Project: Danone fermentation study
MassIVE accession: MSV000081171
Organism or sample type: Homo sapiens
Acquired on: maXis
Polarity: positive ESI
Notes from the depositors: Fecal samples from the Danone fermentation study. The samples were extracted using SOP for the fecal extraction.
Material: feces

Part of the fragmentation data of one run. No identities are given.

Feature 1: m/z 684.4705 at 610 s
BEGIN PEAKS
87.0418 | 0.45
99.0812 | 0.63
117.0911 | 0.54
175.1329 | 0.67
186.1234 | 0.46
305.8672 | 0.48
389.2551 | 0.43
438.2908 | 0.75
447.2910 | 0.54
503.3144 | 0.57
505.3326 | 0.90
563.3699 | 0.73
679.4620 | 0.85
684.4608 | 1.00
END PEAKS

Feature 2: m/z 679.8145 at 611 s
BEGIN PEAKS
99.0815 | 0.08
117.0901 | 0.07
175.1319 | 0.05
337.1047 | 0.41
338.1068 | 0.08
365.1364 | 1.00
366.1375 | 0.14
447.2888 | 0.05
467.3151 | 0.07
676.7911 | 0.19
677.1232 | 0.26
677.4124 | 0.22
677.4443 | 0.24
677.7881 | 0.05
END PEAKS

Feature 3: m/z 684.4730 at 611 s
BEGIN PEAKS
81.0321 | 0.71
87.0442 | 1.00
99.0793 | 0.46
117.0903 | 0.54
175.1332 | 0.47
186.1241 | 0.62
215.1448 | 0.63
244.1642 | 0.49
371.2517 | 0.51
447.2907 | 0.47
467.3082 | 0.55
563.3794 | 0.52
679.4576 | 0.90
684.4652 | 0.96
END PEAKS

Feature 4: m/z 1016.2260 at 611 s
BEGIN PEAKS
175.1330 | 0.22
261.1736 | 0.15
313.1934 | 0.13
331.2074 | 0.22
505.3297 | 0.13
621.4239 | 0.35
737.4985 | 0.22
765.4971 | 0.14
851.5435 | 0.18
994.6788 | 0.17
995.1805 | 0.27
995.6576 | 0.12
1013.2490 | 0.17
1016.2108 | 1.00
END PEAKS

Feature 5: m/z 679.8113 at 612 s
BEGIN PEAKS
99.0813 | 0.06
108.0892 | 0.07
117.0933 | 0.13
175.1317 | 0.07
273.1936 | 0.07
337.1053 | 0.58
365.1366 | 1.00
366.1409 | 0.29
447.2950 | 0.07
621.4142 | 0.07
676.7897 | 0.22
677.1172 | 0.29
677.4126 | 0.33
677.7952 | 0.11
END PEAKS

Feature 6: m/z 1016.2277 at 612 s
BEGIN PEAKS
87.0443 | 0.94
99.0793 | 0.23
115.0728 | 0.25
117.0877 | 0.47
203.1256 | 0.39
447.2876 | 0.28
505.3328 | 0.28
563.3821 | 0.22
795.5571 | 0.23
994.6969 | 0.40
995.1813 | 0.51
995.6763 | 0.23
1013.7277 | 0.34
1016.2280 | 1.00
END PEAKS

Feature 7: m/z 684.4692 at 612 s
BEGIN PEAKS
81.0315 | 0.57
87.0434 | 0.65
117.0915 | 1.00
186.1256 | 0.62
247.8306 | 0.52
286.8615 | 0.56
305.8719 | 0.54
366.1429 | 0.52
380.2499 | 0.44
409.2654 | 0.48
467.3152 | 0.53
505.3347 | 0.45
621.4180 | 0.86
679.4542 | 0.88
END PEAKS

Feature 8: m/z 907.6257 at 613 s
BEGIN PEAKS
175.1314 | 0.09
856.0886 | 0.06
872.5773 | 0.07
880.9536 | 0.07
884.6177 | 0.14
885.1089 | 0.16
886.1224 | 0.08
900.3076 | 0.06
903.1225 | 0.08
903.6285 | 0.07
904.6224 | 0.07
905.1386 | 0.14
905.6425 | 0.43
907.6210 | 1.00
END PEAKS

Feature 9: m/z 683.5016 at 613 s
BEGIN PEAKS
87.0434 | 0.61
117.0906 | 1.00
186.1258 | 0.80
233.1771 | 0.49
267.1815 | 0.56
337.1092 | 0.49
365.1373 | 0.90
366.1428 | 0.75
389.2542 | 0.58
409.2647 | 0.50
467.3106 | 0.69
496.3332 | 0.58
505.3336 | 0.73
679.4594 | 0.85
END PEAKS

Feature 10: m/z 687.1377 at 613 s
BEGIN PEAKS
81.0312 | 0.03
117.0905 | 0.04
175.1338 | 0.03
186.1245 | 0.03
267.1785 | 0.03
305.8738 | 0.03
409.2646 | 0.03
467.3100 | 0.03
679.4633 | 0.04
684.4732 | 0.03
684.8035 | 0.04
685.1508 | 0.04
685.4435 | 0.09
687.1379 | 1.00
END PEAKS

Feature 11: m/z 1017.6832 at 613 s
BEGIN PEAKS
87.0440 | 0.09
99.0814 | 0.04
117.0908 | 0.07
563.3792 | 0.05
737.5084 | 0.04
795.5515 | 0.04
853.5826 | 0.06
994.6902 | 0.06
995.1830 | 0.12
995.6646 | 0.04
1013.7446 | 0.05
1015.2083 | 0.21
1015.7134 | 0.23
1017.6880 | 1.00
END PEAKS

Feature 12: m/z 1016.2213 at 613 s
BEGIN PEAKS
87.0432 | 0.81
117.0900 | 0.40
563.3870 | 0.20
679.4555 | 0.25
737.5189 | 0.21
795.5555 | 0.20
853.5848 | 0.24
911.6339 | 0.27
912.6436 | 0.16
995.1896 | 0.28
995.6793 | 0.19
1012.7441 | 0.20
1014.2360 | 0.25
1016.2333 | 1.00
END PEAKS

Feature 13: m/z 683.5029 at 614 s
BEGIN PEAKS
81.0307 | 0.64
99.0801 | 0.89
117.0906 | 0.87
157.1222 | 0.57
186.1254 | 0.83
247.8261 | 0.81
248.1683 | 0.60
366.1431 | 1.00
389.2525 | 0.73
438.2897 | 0.69
447.2921 | 0.81
467.3165 | 0.57
621.4198 | 0.86
679.4729 | 0.90
END PEAKS

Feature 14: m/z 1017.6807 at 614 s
BEGIN PEAKS
87.0439 | 0.15
505.3370 | 0.06
679.4590 | 0.07
737.4971 | 0.06
738.5167 | 0.05
795.5482 | 0.08
853.5718 | 0.05
911.6184 | 0.06
994.6897 | 0.11
995.1844 | 0.05
995.6861 | 0.08
1015.2064 | 0.21
1015.7111 | 0.28
1017.6879 | 1.00
END PEAKS

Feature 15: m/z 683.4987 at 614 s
BEGIN PEAKS
81.0306 | 0.57
87.0437 | 1.00
99.0800 | 0.73
117.0911 | 0.64
267.1787 | 0.70
337.1064 | 0.68
365.1365 | 0.62
366.1411 | 0.84
409.2698 | 0.68
447.2943 | 0.73
467.3048 | 0.53
563.3782 | 0.61
663.4559 | 0.60
679.4656 | 0.79
END PEAKS

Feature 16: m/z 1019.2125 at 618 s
BEGIN PEAKS
621.4202 | 0.02
679.4610 | 0.02
737.5016 | 0.03
795.5482 | 0.03
853.5899 | 0.02
854.6053 | 0.02
995.1819 | 0.02
1015.2054 | 0.04
1015.7064 | 0.04
1016.2247 | 0.10
1016.7358 | 0.15
1017.2402 | 0.09
1017.6873 | 0.23
1019.2124 | 1.00
END PEAKS

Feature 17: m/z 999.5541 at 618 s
BEGIN PEAKS
337.1053 | 1.00
338.1079 | 0.19
685.4381 | 0.15
686.4427 | 0.08
END PEAKS

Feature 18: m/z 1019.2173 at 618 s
BEGIN PEAKS
87.0452 | 0.02
447.2972 | 0.01
621.4177 | 0.01
679.4630 | 0.02
737.5057 | 0.02
795.5432 | 0.03
911.6300 | 0.01
1015.2013 | 0.03
1015.7150 | 0.06
1016.2300 | 0.14
1016.7380 | 0.15
1017.2335 | 0.11
1017.6895 | 0.19
1019.2128 | 1.00
END PEAKS

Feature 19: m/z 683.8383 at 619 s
BEGIN PEAKS
99.0799 | 0.61
117.0910 | 0.71
305.8727 | 0.68
389.2550 | 0.63
409.2693 | 0.73
438.2874 | 0.66
447.2958 | 0.69
467.3127 | 0.79
496.3304 | 0.68
505.3387 | 0.70
621.4230 | 0.72
663.4561 | 0.89
664.4611 | 0.75
679.4655 | 1.00
END PEAKS

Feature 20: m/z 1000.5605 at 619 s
BEGIN PEAKS
337.1057 | 1.00
338.1103 | 0.27
685.4387 | 0.15
686.4435 | 0.07
END PEAKS

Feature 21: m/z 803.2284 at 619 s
BEGIN PEAKS
87.0444 | 0.09
99.0826 | 0.08
117.0929 | 0.06
389.2564 | 0.06
737.5073 | 0.06
799.2427 | 0.06
799.5081 | 0.06
799.5774 | 0.10
800.0372 | 0.07
800.5569 | 0.08
800.8954 | 0.16
801.2415 | 0.28
801.5833 | 0.28
803.2213 | 1.00
END PEAKS

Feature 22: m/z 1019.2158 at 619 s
BEGIN PEAKS
87.0451 | 0.02
621.4156 | 0.02
679.4613 | 0.02
737.5032 | 0.02
795.5490 | 0.02
853.5779 | 0.02
969.6712 | 0.02
1015.2051 | 0.03
1015.7099 | 0.04
1016.2332 | 0.14
1016.7386 | 0.16
1017.2367 | 0.09
1017.6912 | 0.16
1019.2150 | 1.00
END PEAKS

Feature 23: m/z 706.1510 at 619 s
BEGIN PEAKS
117.0910 | 0.07
311.2101 | 0.07
365.0518 | 0.07
365.1372 | 1.00
366.1378 | 0.28
563.3670 | 0.07
661.4498 | 0.07
686.8049 | 0.57
687.1422 | 0.52
687.4742 | 0.45
687.8121 | 0.15
702.4921 | 0.09
704.4834 | 0.22
706.1489 | 0.85
END PEAKS

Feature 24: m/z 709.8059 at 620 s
BEGIN PEAKS
337.1087 | 0.06
365.1371 | 1.00
366.1379 | 0.35
686.8112 | 0.47
687.1404 | 0.87
687.4780 | 0.59
687.8046 | 0.19
688.1509 | 0.15
705.8170 | 0.20
706.1540 | 0.56
706.4811 | 0.29
706.8356 | 0.20
707.4483 | 0.12
707.4913 | 0.11
END PEAKS

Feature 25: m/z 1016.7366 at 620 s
BEGIN PEAKS
87.0437 | 0.18
117.0906 | 0.19
447.2924 | 0.22
505.3297 | 0.19
563.3787 | 0.18
621.4189 | 0.41
622.4167 | 0.18
679.4594 | 0.39
737.4990 | 0.20
795.5502 | 0.22
853.5852 | 0.17
911.6252 | 0.26
1015.2076 | 0.28
1016.7405 | 1.00
END PEAKS

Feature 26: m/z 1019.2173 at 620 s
BEGIN PEAKS
87.0439 | 0.02
621.4211 | 0.02
679.4606 | 0.02
737.5072 | 0.04
795.5507 | 0.02
796.5572 | 0.02
853.5912 | 0.02
911.6277 | 0.02
1015.7181 | 0.03
1016.2301 | 0.10
1016.7300 | 0.09
1017.2338 | 0.07
1017.6829 | 0.14
1019.2099 | 1.00
END PEAKS

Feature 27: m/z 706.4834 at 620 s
BEGIN PEAKS
117.0911 | 0.10
132.0796 | 0.07
305.8744 | 0.06
337.1083 | 0.06
365.1386 | 1.00
366.1325 | 0.17
686.8060 | 0.61
687.1387 | 0.43
687.4718 | 0.31
687.8109 | 0.17
703.8418 | 0.07
704.4827 | 0.17
704.8270 | 0.07
706.4838 | 0.58
END PEAKS

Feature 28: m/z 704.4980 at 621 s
BEGIN PEAKS
81.0279 | 0.08
87.0455 | 0.10
115.0740 | 0.08
117.0859 | 0.07
186.1230 | 0.10
235.1572 | 0.08
305.8709 | 0.07
365.1375 | 1.00
366.1331 | 0.11
686.7944 | 0.14
687.1326 | 0.28
687.4680 | 0.12
701.4019 | 0.09
702.4896 | 0.13
END PEAKS

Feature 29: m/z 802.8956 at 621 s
BEGIN PEAKS
186.1242 | 0.19
215.1467 | 0.20
337.0959 | 0.28
410.2693 | 0.20
496.3307 | 0.26
505.3340 | 0.20
525.3491 | 0.19
679.4700 | 0.29
737.5176 | 0.25
796.2200 | 0.21
799.5779 | 0.16
800.5546 | 0.19
800.8704 | 0.32
801.2264 | 1.00
END PEAKS

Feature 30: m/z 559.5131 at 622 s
BEGIN PEAKS
80.9386 | 0.03
184.8893 | 0.04
217.0772 | 0.05
317.1839 | 0.03
329.1950 | 0.03
363.1693 | 0.04
493.2237 | 0.03
515.3192 | 0.04
516.3168 | 0.04
534.9994 | 0.05
556.0961 | 0.04
556.4036 | 0.07
557.5129 | 0.06
559.5181 | 1.00
END PEAKS

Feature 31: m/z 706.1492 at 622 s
BEGIN PEAKS
99.0830 | 0.05
117.0887 | 0.05
175.1321 | 0.06
365.1357 | 0.59
366.1472 | 0.11
467.8135 | 0.05
686.8021 | 0.25
687.1327 | 0.35
687.4764 | 0.17
699.1552 | 0.07
699.4841 | 0.06
704.1599 | 0.19
704.4905 | 0.22
706.1480 | 1.00
END PEAKS

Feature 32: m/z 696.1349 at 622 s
BEGIN PEAKS
99.0780 | 0.14
117.0859 | 0.13
203.1267 | 0.12
233.1708 | 0.11
337.1079 | 0.13
380.2416 | 0.12
381.1394 | 0.12
467.3190 | 0.18
524.8506 | 0.16
526.3523 | 0.14
692.4534 | 0.45
693.4646 | 0.16
694.4907 | 0.19
696.1306 | 1.00
END PEAKS

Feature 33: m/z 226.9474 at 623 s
BEGIN PEAKS
90.9774 | 1.00
108.9902 | 0.06
116.9716 | 0.04
117.9747 | 0.12
127.9729 | 0.05
143.9578 | 0.04
158.9637 | 0.20
159.9661 | 0.06
161.0070 | 0.06
167.1419 | 0.09
203.1033 | 0.10
END PEAKS

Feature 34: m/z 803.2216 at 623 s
BEGIN PEAKS
117.0887 | 0.04
200.1228 | 0.05
438.2994 | 0.04
467.3098 | 0.06
795.5486 | 0.08
799.5803 | 0.04
799.6838 | 0.04
800.5596 | 0.08
800.5969 | 0.06
800.8872 | 0.07
801.1869 | 0.07
801.2418 | 0.12
801.5723 | 0.25
803.2236 | 1.00
END PEAKS

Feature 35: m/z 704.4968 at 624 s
BEGIN PEAKS
81.0323 | 0.10
87.0430 | 0.24
99.0803 | 0.08
117.0921 | 0.11
186.1240 | 0.11
200.1239 | 0.08
203.1236 | 0.07
273.1825 | 0.08
325.2183 | 0.09
365.1372 | 1.00
389.2513 | 0.09
679.4553 | 0.09
686.8049 | 0.21
704.4907 | 0.36
END PEAKS

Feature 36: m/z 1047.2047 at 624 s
BEGIN PEAKS
203.1284 | 0.04
687.4841 | 0.04
737.4892 | 0.06
909.6315 | 0.03
1018.7124 | 0.05
1019.2079 | 0.03
1020.2066 | 0.04
1023.7037 | 0.06
1024.7161 | 0.09
1044.2458 | 0.09
1044.7230 | 0.16
1045.2280 | 0.30
1045.3584 | 0.04
1047.2142 | 1.00
END PEAKS

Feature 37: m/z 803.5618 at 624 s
BEGIN PEAKS
255.1648 | 0.06
325.1922 | 0.06
337.1091 | 0.05
525.3541 | 0.07
612.4155 | 0.06
679.4731 | 0.05
706.8201 | 0.05
728.4951 | 0.05
737.5165 | 0.05
799.5280 | 0.10
800.5432 | 0.09
801.5693 | 0.13
801.9072 | 0.14
803.5638 | 1.00
END PEAKS

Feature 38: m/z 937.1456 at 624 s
BEGIN PEAKS
157.1216 | 0.15
206.1396 | 0.10
337.1162 | 0.08
640.4370 | 0.08
913.6344 | 0.07
914.1450 | 0.08
914.6478 | 0.11
932.6334 | 0.08
932.6788 | 0.08
934.1755 | 0.23
934.6059 | 0.09
934.6771 | 0.15
935.1718 | 0.19
937.1376 | 1.00
END PEAKS

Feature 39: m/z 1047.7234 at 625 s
BEGIN PEAKS
87.0447 | 0.11
157.1271 | 0.04
853.5741 | 0.04
960.1370 | 0.05
1018.7230 | 0.07
1019.2188 | 0.04
1024.2131 | 0.06
1024.6991 | 0.08
1025.2029 | 0.04
1044.2593 | 0.14
1044.7330 | 0.26
1045.2400 | 0.22
1045.7644 | 0.19
1047.7189 | 1.00
END PEAKS

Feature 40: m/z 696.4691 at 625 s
BEGIN PEAKS
81.0317 | 0.12
87.0452 | 0.32
115.0747 | 0.12
117.0932 | 0.40
175.1343 | 0.20
244.1629 | 0.12
389.2491 | 0.12
438.2913 | 0.12
467.2944 | 0.11
559.5202 | 0.12
560.5096 | 0.13
679.4549 | 0.11
694.4703 | 0.11
696.4764 | 1.00
END PEAKS

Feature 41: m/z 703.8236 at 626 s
BEGIN PEAKS
81.0326 | 0.21
87.0443 | 0.60
117.0885 | 0.18
175.1356 | 0.21
186.1267 | 0.20
229.1464 | 0.24
247.8292 | 0.18
305.8689 | 0.23
365.1384 | 1.00
497.3380 | 0.20
621.4202 | 0.20
677.4542 | 0.21
700.7845 | 0.23
702.1548 | 0.22
END PEAKS

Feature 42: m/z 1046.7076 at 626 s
BEGIN PEAKS
81.0312 | 0.03
87.0457 | 0.11
203.1333 | 0.03
273.1938 | 0.03
371.2459 | 0.08
447.2985 | 0.05
677.4529 | 0.03
679.4623 | 0.03
1023.7078 | 0.07
1024.2085 | 0.07
1024.7097 | 0.06
1044.2307 | 0.18
1044.7388 | 0.23
1046.7076 | 1.00
END PEAKS

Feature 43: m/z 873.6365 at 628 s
BEGIN PEAKS
337.1014 | 0.09
559.5187 | 1.00
560.5173 | 0.39
561.5225 | 0.04
870.6048 | 0.06
871.1159 | 0.05
871.6345 | 0.04
END PEAKS

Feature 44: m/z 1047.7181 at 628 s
BEGIN PEAKS
87.0443 | 0.06
621.4143 | 0.02
961.1959 | 0.02
1023.7042 | 0.05
1024.1995 | 0.04
1024.7115 | 0.02
1025.2091 | 0.02
1044.2357 | 0.15
1044.5930 | 0.02
1044.7301 | 0.12
1045.2480 | 0.19
1045.6744 | 0.02
1045.7446 | 0.14
1047.7245 | 1.00
END PEAKS

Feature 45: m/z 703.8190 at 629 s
BEGIN PEAKS
87.0435 | 0.43
117.0910 | 0.62
175.1345 | 0.38
233.1767 | 0.39
247.8310 | 0.39
305.8726 | 0.54
365.1351 | 0.87
409.2701 | 0.34
429.2860 | 0.33
438.2860 | 0.35
467.3146 | 0.40
621.4184 | 0.38
700.4717 | 0.33
703.8137 | 1.00
END PEAKS

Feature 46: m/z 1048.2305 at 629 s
BEGIN PEAKS
87.0442 | 0.05
99.0823 | 0.03
1023.7148 | 0.05
1024.2063 | 0.04
1024.7081 | 0.03
1044.2297 | 0.10
1044.7064 | 0.08
1044.7439 | 0.10
1045.2474 | 0.18
1045.7491 | 0.19
1046.2579 | 0.08
1046.7015 | 0.68
1048.2278 | 1.00
END PEAKS

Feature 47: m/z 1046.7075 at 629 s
BEGIN PEAKS
87.0439 | 0.12
175.1357 | 0.03
313.2009 | 0.04
563.3757 | 0.04
795.5403 | 0.06
912.6497 | 0.05
1023.7067 | 0.05
1024.1971 | 0.06
1024.6953 | 0.04
1028.7059 | 0.03
1044.0881 | 0.03
1044.2328 | 0.13
1044.7328 | 0.22
1046.7089 | 1.00
END PEAKS

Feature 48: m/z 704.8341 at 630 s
BEGIN PEAKS
87.0444 | 0.78
99.0797 | 0.55
175.1334 | 0.68
247.8377 | 0.46
267.1788 | 0.59
325.2177 | 0.44
365.1358 | 0.91
389.2482 | 0.49
447.2892 | 0.60
467.3070 | 0.48
496.3230 | 0.51
505.3333 | 0.51
679.4576 | 1.00
704.8250 | 1.00
END PEAKS

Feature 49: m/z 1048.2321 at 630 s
BEGIN PEAKS
87.0433 | 0.04
175.1319 | 0.03
563.3853 | 0.02
679.4642 | 0.03
737.5040 | 0.03
1023.7172 | 0.03
1024.2102 | 0.02
1044.2339 | 0.11
1044.7352 | 0.11
1045.2562 | 0.09
1045.7478 | 0.15
1046.2627 | 0.09
1046.7065 | 0.48
1048.2295 | 1.00
END PEAKS

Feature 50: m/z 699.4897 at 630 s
BEGIN PEAKS
81.0306 | 0.92
87.0443 | 1.00
117.0897 | 0.62
175.1338 | 0.54
200.1197 | 0.56
389.2528 | 0.50
409.2643 | 0.62
438.2916 | 0.57
447.2899 | 0.63
525.3545 | 0.48
559.5043 | 0.47
560.5214 | 0.60
621.4208 | 0.64
696.4771 | 0.96
END PEAKS

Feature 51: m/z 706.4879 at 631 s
BEGIN PEAKS
99.0795 | 0.03
117.0904 | 0.03
267.1784 | 0.02
305.8749 | 0.03
325.2209 | 0.03
365.1358 | 0.06
447.2973 | 0.02
467.3100 | 0.02
563.3784 | 0.02
703.8168 | 0.03
704.1524 | 0.04
704.4960 | 0.06
704.8373 | 0.08
706.4870 | 1.00
END PEAKS

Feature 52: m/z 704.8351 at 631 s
BEGIN PEAKS
87.0439 | 0.56
99.0801 | 0.34
117.0930 | 0.78
175.1334 | 0.32
267.1809 | 0.49
365.1365 | 0.69
409.2664 | 0.41
467.3109 | 0.41
496.3309 | 0.29
505.3361 | 0.31
563.3846 | 0.35
621.4207 | 0.30
679.4594 | 0.32
704.8386 | 1.00
END PEAKS

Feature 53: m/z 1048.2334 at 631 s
BEGIN PEAKS
87.0446 | 0.02
505.3232 | 0.02
737.4957 | 0.03
795.5465 | 0.03
853.5932 | 0.02
1023.6991 | 0.02
1024.2007 | 0.03
1044.2397 | 0.05
1044.7374 | 0.11
1045.2478 | 0.11
1045.7577 | 0.10
1046.2506 | 0.09
1046.7073 | 0.28
1048.2340 | 1.00
END PEAKS

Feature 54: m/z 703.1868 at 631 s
BEGIN PEAKS
117.0913 | 0.73
175.1332 | 0.48
244.1641 | 0.55
267.1811 | 0.54
306.2079 | 0.47
365.1389 | 1.00
389.2520 | 0.48
409.2685 | 0.64
447.2998 | 0.71
467.3159 | 0.52
496.3302 | 0.49
563.3737 | 0.45
621.4218 | 0.49
679.4614 | 0.60
END PEAKS

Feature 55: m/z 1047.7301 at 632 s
BEGIN PEAKS
117.0896 | 0.03
331.2105 | 0.02
389.2570 | 0.03
679.4602 | 0.03
737.5061 | 0.04
795.5482 | 0.04
853.5875 | 0.02
969.6714 | 0.03
1024.2006 | 0.03
1044.2166 | 0.05
1044.7306 | 0.08
1045.2500 | 0.16
1045.7577 | 0.12
1047.7272 | 1.00
END PEAKS

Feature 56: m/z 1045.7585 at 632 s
BEGIN PEAKS
81.0312 | 0.13
87.0468 | 0.43
157.1112 | 0.14
331.2182 | 0.23
563.3792 | 0.21
679.4448 | 0.18
679.4783 | 0.16
680.4617 | 0.16
795.5569 | 0.31
796.5536 | 0.33
853.5856 | 0.21
969.6815 | 0.18
1044.2266 | 0.81
1045.7617 | 1.00
END PEAKS

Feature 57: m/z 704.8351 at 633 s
BEGIN PEAKS
87.0439 | 0.24
99.0788 | 0.33
117.0911 | 0.54
175.1331 | 0.25
186.1262 | 0.31
215.1453 | 0.25
244.1666 | 0.30
365.1381 | 0.54
409.2684 | 0.24
447.2936 | 0.33
505.3375 | 0.32
563.3705 | 0.26
679.4649 | 0.31
704.8380 | 1.00
END PEAKS

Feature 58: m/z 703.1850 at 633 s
BEGIN PEAKS
117.0908 | 1.00
244.1624 | 0.59
267.1785 | 0.71
305.8732 | 0.54
325.2224 | 0.79
363.9146 | 0.56
380.2451 | 0.69
389.2533 | 0.81
409.2677 | 0.75
438.2862 | 0.84
447.2917 | 0.91
563.3765 | 0.69
621.4235 | 0.78
679.4636 | 0.72
END PEAKS

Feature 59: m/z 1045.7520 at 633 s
BEGIN PEAKS
87.0443 | 0.23
117.0918 | 0.22
175.1339 | 0.20
447.2816 | 0.17
621.4150 | 0.31
679.4548 | 0.27
737.4949 | 0.20
795.5392 | 0.26
853.5855 | 0.25
911.6284 | 0.24
969.6792 | 0.18
1024.2047 | 0.29
1044.2391 | 0.51
1045.7463 | 1.00
END PEAKS

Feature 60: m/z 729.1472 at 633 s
BEGIN PEAKS
685.4370 | 0.71
686.4436 | 0.38
687.4393 | 0.10
688.4444 | 0.11
705.4740 | 0.17
706.1502 | 0.91
706.4848 | 1.00
706.8256 | 0.71
707.1469 | 0.26
707.8244 | 0.13
725.4956 | 0.20
725.8235 | 0.32
726.1832 | 0.12
727.4757 | 0.71
END PEAKS

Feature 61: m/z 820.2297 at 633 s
BEGIN PEAKS
115.0813 | 0.39
315.2125 | 0.36
319.2141 | 0.40
706.8194 | 0.36
803.2077 | 0.48
816.0601 | 1.00
816.5584 | 0.42
816.6825 | 0.44
817.0711 | 0.38
817.9197 | 0.34
817.9647 | 0.38
818.5211 | 0.34
818.6094 | 0.33
820.2274 | 0.91
END PEAKS

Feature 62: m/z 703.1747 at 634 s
BEGIN PEAKS
99.0811 | 0.84
117.0902 | 1.00
233.1758 | 0.62
267.1762 | 0.56
305.8716 | 0.70
325.2195 | 0.60
365.1388 | 0.64
409.2650 | 0.60
438.2901 | 0.58
447.2944 | 0.63
467.3101 | 0.59
496.3317 | 0.64
621.4193 | 0.61
679.4595 | 0.83
END PEAKS

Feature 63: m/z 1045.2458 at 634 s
BEGIN PEAKS
87.0420 | 0.17
157.0998 | 0.16
233.1789 | 0.29
389.2479 | 0.20
505.3368 | 0.21
563.3746 | 0.21
622.4312 | 0.14
679.4551 | 0.15
737.5002 | 0.16
795.5405 | 0.15
853.5797 | 0.30
854.5778 | 0.17
1023.6961 | 0.21
1045.2559 | 1.00
END PEAKS

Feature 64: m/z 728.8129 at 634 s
BEGIN PEAKS
87.0426 | 0.10
685.4324 | 1.00
686.4404 | 0.51
687.4514 | 0.24
705.7891 | 0.10
706.1525 | 0.66
706.4842 | 0.80
706.8196 | 0.89
707.1464 | 0.26
707.4927 | 0.16
725.1528 | 0.30
725.4972 | 0.18
725.8174 | 0.26
726.1785 | 0.12
END PEAKS

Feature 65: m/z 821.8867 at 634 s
BEGIN PEAKS
81.0310 | 0.09
87.0463 | 0.06
115.0765 | 0.08
175.1320 | 0.07
316.2070 | 0.06
559.5115 | 0.08
706.5104 | 0.07
706.8167 | 0.07
806.5432 | 0.14
818.5764 | 0.13
818.8976 | 0.06
819.9138 | 0.16
820.2302 | 0.39
821.8867 | 1.00
END PEAKS

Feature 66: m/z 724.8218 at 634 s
BEGIN PEAKS
233.1775 | 0.08
291.2195 | 0.12
685.4390 | 1.00
686.4420 | 0.60
705.8116 | 0.09
706.1511 | 0.68
706.4868 | 0.51
706.8214 | 0.39
721.1524 | 0.11
721.5030 | 0.26
721.8198 | 0.08
722.5188 | 0.13
723.0186 | 0.11
724.8320 | 0.49
END PEAKS

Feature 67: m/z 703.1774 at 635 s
BEGIN PEAKS
99.0789 | 0.59
117.0907 | 0.66
306.2064 | 0.60
325.2199 | 0.75
365.1340 | 1.00
409.2656 | 0.62
438.2867 | 0.77
447.2900 | 0.59
467.3118 | 0.73
467.8104 | 0.59
505.3347 | 0.78
563.3798 | 0.87
621.4158 | 0.66
679.4603 | 0.79
END PEAKS

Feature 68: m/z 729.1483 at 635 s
BEGIN PEAKS
685.4362 | 0.87
686.4344 | 0.52
705.4809 | 0.10
706.1543 | 0.94
706.4893 | 1.00
706.8175 | 1.00
707.1503 | 0.21
725.1635 | 0.18
725.4899 | 0.43
725.8311 | 0.29
726.1488 | 0.10
726.4935 | 0.15
726.8187 | 0.13
727.4691 | 0.63
END PEAKS

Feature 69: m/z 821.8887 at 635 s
BEGIN PEAKS
87.0448 | 0.32
132.9887 | 0.10
200.1223 | 0.08
337.1102 | 0.13
372.2463 | 0.08
417.2488 | 0.08
802.8826 | 0.16
803.5575 | 0.18
818.5859 | 0.11
818.9181 | 0.10
819.8941 | 0.35
820.1843 | 0.19
820.2342 | 0.58
821.8836 | 1.00
END PEAKS

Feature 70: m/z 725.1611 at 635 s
BEGIN PEAKS
87.0426 | 0.11
117.0916 | 0.14
233.1736 | 0.11
685.4354 | 0.82
686.4351 | 0.41
687.4492 | 0.17
706.1467 | 0.69
706.4844 | 0.92
706.8285 | 0.60
707.1565 | 0.21
721.5042 | 0.14
722.5090 | 0.11
723.4977 | 0.21
725.1572 | 1.00
END PEAKS

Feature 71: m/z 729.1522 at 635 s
BEGIN PEAKS
685.4387 | 0.60
686.4445 | 0.36
687.4473 | 0.11
706.1588 | 0.78
706.4907 | 1.00
706.8180 | 0.46
707.1600 | 0.28
707.4899 | 0.09
725.1588 | 0.10
725.4953 | 0.48
725.8303 | 0.30
726.1526 | 0.15
726.4991 | 0.15
727.4802 | 0.48
END PEAKS

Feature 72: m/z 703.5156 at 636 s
BEGIN PEAKS
87.0431 | 0.57
99.0808 | 0.74
117.0910 | 1.00
175.1337 | 0.58
267.1782 | 0.49
305.8745 | 0.65
365.1386 | 0.67
447.2915 | 0.80
467.3183 | 0.51
496.3338 | 0.68
505.3395 | 0.66
563.3752 | 0.60
621.4183 | 0.81
679.4667 | 0.82
END PEAKS

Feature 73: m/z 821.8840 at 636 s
BEGIN PEAKS
87.0442 | 0.21
257.1615 | 0.13
325.2162 | 0.09
533.3256 | 0.12
685.4470 | 0.12
706.1579 | 0.10
706.4803 | 0.15
803.2237 | 0.12
806.2272 | 0.12
806.5477 | 0.11
818.0696 | 0.11
819.9006 | 0.25
820.2338 | 0.32
821.8878 | 1.00
END PEAKS

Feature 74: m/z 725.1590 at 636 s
BEGIN PEAKS
81.0329 | 0.09
87.0437 | 0.23
685.4342 | 1.00
686.4409 | 0.30
687.4327 | 0.08
706.1515 | 0.68
706.4922 | 0.67
706.8203 | 0.35
707.1587 | 0.12
721.5013 | 0.08
722.5079 | 0.08
723.1674 | 0.14
723.5020 | 0.32
725.1592 | 0.76
END PEAKS

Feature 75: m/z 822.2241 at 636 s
BEGIN PEAKS
200.1217 | 0.17
319.2127 | 0.11
345.2341 | 0.11
706.1603 | 0.09
802.5397 | 0.10
806.5413 | 0.10
806.8936 | 0.11
818.5624 | 0.10
818.9288 | 0.15
819.6752 | 0.09
819.8882 | 0.30
820.2347 | 0.45
820.5696 | 0.45
822.2299 | 1.00
END PEAKS

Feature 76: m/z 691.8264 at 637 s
BEGIN PEAKS
87.0452 | 0.51
108.0856 | 0.26
117.0914 | 0.54
175.1367 | 0.41
195.8068 | 0.26
233.1791 | 0.41
253.7838 | 0.19
298.8654 | 0.22
514.3741 | 0.20
643.3699 | 0.20
667.7802 | 0.21
688.4647 | 0.27
689.4432 | 1.00
689.5185 | 0.19
END PEAKS

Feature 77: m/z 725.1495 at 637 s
BEGIN PEAKS
87.0448 | 0.10
685.4327 | 0.58
686.4352 | 0.27
687.4418 | 0.10
706.1469 | 0.46
706.4833 | 0.52
706.8224 | 0.21
707.1552 | 0.13
707.5074 | 0.07
721.4995 | 0.10
722.5258 | 0.07
723.1700 | 0.20
723.4921 | 0.21
725.1579 | 1.00
END PEAKS

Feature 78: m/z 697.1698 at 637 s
BEGIN PEAKS
81.0314 | 0.47
99.0818 | 0.43
117.0894 | 1.00
186.1246 | 0.30
247.8260 | 0.58
267.1760 | 0.33
302.2076 | 0.33
380.2487 | 0.67
380.7534 | 0.40
438.2907 | 0.45
467.3130 | 0.38
467.8180 | 0.27
559.5150 | 0.53
621.4139 | 0.28
END PEAKS

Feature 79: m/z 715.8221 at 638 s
BEGIN PEAKS
87.0411 | 0.17
175.1352 | 0.17
496.3069 | 0.14
711.8250 | 0.21
712.1622 | 0.16
712.4766 | 0.30
712.5768 | 0.22
712.8001 | 0.18
713.1385 | 0.19
713.4626 | 0.16
713.4931 | 0.19
713.8027 | 0.16
714.1622 | 0.19
715.8168 | 1.00
END PEAKS

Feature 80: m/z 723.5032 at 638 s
BEGIN PEAKS
233.1762 | 0.15
331.2163 | 0.22
337.0978 | 0.17
447.2818 | 0.14
466.2825 | 0.15
621.4236 | 0.17
685.4402 | 1.00
686.4325 | 0.44
706.1466 | 0.37
706.4952 | 0.47
706.8246 | 0.14
719.9929 | 0.14
721.5131 | 0.27
723.4971 | 0.42
END PEAKS

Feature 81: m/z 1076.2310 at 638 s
BEGIN PEAKS
87.0452 | 0.17
203.1292 | 0.06
339.1695 | 0.06
417.2796 | 0.06
795.5513 | 0.07
827.2076 | 0.06
1047.2272 | 0.08
1047.7290 | 0.21
1052.7166 | 0.12
1053.2084 | 0.07
1073.2533 | 0.27
1073.7532 | 0.21
1074.2432 | 0.12
1076.2339 | 1.00
END PEAKS

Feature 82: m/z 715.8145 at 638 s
BEGIN PEAKS
137.1104 | 0.25
229.1483 | 0.37
337.1148 | 0.36
438.2258 | 0.25
505.3417 | 0.27
612.2220 | 0.25
678.4460 | 0.26
712.1550 | 0.25
712.4235 | 0.31
712.4748 | 0.42
712.8181 | 0.38
713.4852 | 0.35
714.1762 | 0.26
715.8136 | 1.00
END PEAKS

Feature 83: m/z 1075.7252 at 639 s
BEGIN PEAKS
87.0442 | 0.13
132.9890 | 0.06
400.9917 | 0.06
599.8546 | 0.06
989.6771 | 0.06
1047.7443 | 0.12
1048.2441 | 0.11
1048.7244 | 0.06
1052.7170 | 0.11
1053.2219 | 0.07
1053.7490 | 0.07
1073.2516 | 0.26
1073.7327 | 0.15
1075.7267 | 1.00
END PEAKS

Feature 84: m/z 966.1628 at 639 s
BEGIN PEAKS
334.6720 | 0.27
336.7144 | 0.18
479.2044 | 0.16
707.4454 | 0.16
861.6046 | 0.17
922.5997 | 0.16
923.5857 | 0.16
961.6890 | 0.17
962.6658 | 0.39
963.1792 | 0.33
963.6781 | 0.66
964.1936 | 0.44
964.3467 | 0.20
966.1696 | 1.00
END PEAKS

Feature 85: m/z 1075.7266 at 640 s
BEGIN PEAKS
87.0444 | 0.06
117.0926 | 0.03
365.1390 | 0.03
1032.2025 | 0.03
1047.7236 | 0.05
1048.2281 | 0.05
1052.7371 | 0.03
1053.2290 | 0.04
1071.2833 | 0.03
1072.2706 | 0.03
1073.2361 | 0.15
1073.7629 | 0.22
1074.0663 | 0.03
1075.7267 | 1.00
END PEAKS

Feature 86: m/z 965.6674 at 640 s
BEGIN PEAKS
81.0268 | 0.08
687.1450 | 0.08
725.1568 | 0.08
741.9786 | 0.12
921.1552 | 0.11
930.6251 | 0.11
942.6553 | 0.13
943.1336 | 0.10
944.1593 | 0.08
961.1768 | 0.17
961.6572 | 0.27
963.1781 | 0.13
963.6730 | 0.21
965.6581 | 1.00
END PEAKS

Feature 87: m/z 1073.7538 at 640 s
BEGIN PEAKS
87.0428 | 0.80
116.0797 | 0.17
201.0512 | 0.18
362.9285 | 0.18
365.1335 | 0.21
735.4849 | 0.19
969.6840 | 0.18
1048.2355 | 0.29
1052.7135 | 0.31
1053.2351 | 0.41
1069.1858 | 0.24
1071.2725 | 0.19
1071.7632 | 0.20
1073.7421 | 1.00
END PEAKS

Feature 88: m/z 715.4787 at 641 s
BEGIN PEAKS
87.0410 | 0.21
157.1194 | 0.14
175.1304 | 0.15
233.1785 | 0.15
239.1464 | 0.17
337.1135 | 0.19
505.3319 | 0.15
711.7955 | 0.18
712.1441 | 0.41
712.4851 | 0.17
712.9608 | 0.16
713.4626 | 0.20
713.8238 | 0.13
715.4771 | 1.00
END PEAKS

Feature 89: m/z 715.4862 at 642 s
BEGIN PEAKS
87.0432 | 0.15
157.1232 | 0.19
203.1297 | 0.11
267.1794 | 0.13
306.2096 | 0.12
712.1481 | 0.24
712.4243 | 0.11
712.5711 | 0.11
712.9732 | 0.15
713.0472 | 0.14
713.5453 | 0.12
713.7830 | 0.11
713.8298 | 0.30
715.4793 | 1.00
END PEAKS

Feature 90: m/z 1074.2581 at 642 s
BEGIN PEAKS
87.0435 | 0.69
160.1362 | 0.24
175.1321 | 0.31
213.1119 | 0.26
261.1732 | 0.27
850.0892 | 0.24
938.1574 | 0.37
1052.7419 | 0.49
1053.7211 | 0.42
1070.7081 | 0.26
1070.7806 | 0.25
1071.2531 | 0.35
1072.2102 | 0.31
1074.2482 | 1.00
END PEAKS

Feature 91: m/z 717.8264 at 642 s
BEGIN PEAKS
87.0424 | 0.22
88.0451 | 0.18
117.0913 | 0.24
175.1327 | 0.27
200.1222 | 0.27
258.1675 | 0.19
466.2806 | 0.21
481.8033 | 0.21
495.8377 | 0.18
714.4849 | 0.29
715.4869 | 0.97
715.6009 | 0.24
715.8204 | 1.00
716.1556 | 0.89
END PEAKS
